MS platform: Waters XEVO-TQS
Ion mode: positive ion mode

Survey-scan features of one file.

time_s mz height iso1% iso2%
400 249.146 5.5e6 - -
400 179.154 5.3e6 - -
400 249.402 4.8e6 - -
400 249.082 4.8e6 - -
400 249.210 4.5e6 - -
400 165.642 4.4e6 - -
400 228.591 3.7e6 - -
400 149.055 3.3e6 - -
400 223.084 3.3e6 - -
400 143.996 3.0e6 - -
400 176.913 3.0e6 - -
400 145.213 2.8e6 - -
400 223.020 2.8e6 - -
400 141.114 2.7e6 - -
401 284.813 5.5e6 - -
401 182.868 4.9e6 - -
401 248.954 4.7e6 - -
401 182.740 4.6e6 - -
401 116.074 3.5e6 - -
401 208.932 3.5e6 - -
401 148.799 3.3e6 - -
401 97.630 3.2e6 - -
401 200.351 2.4e6 - -
401 143.292 2.4e6 - -
402 249.018 5.6e6 - -
402 248.826 5.4e6 - -
402 285.261 5.4e6 - -
402 248.890 4.5e6 - -
402 249.466 4.1e6 - -
402 143.228 3.6e6 - -
402 284.685 3.3e6 - -
402 167.371 2.6e6 - -
402 142.267 2.5e6 - -
403 285.389 5.5e6 - -
403 284.941 5.0e6 - -
403 158.469 4.1e6 - -
403 222.827 3.7e6 - -
403 148.735 3.4e6 - -
403 140.986 2.7e6 - -
403 145.277 2.2e6 - -
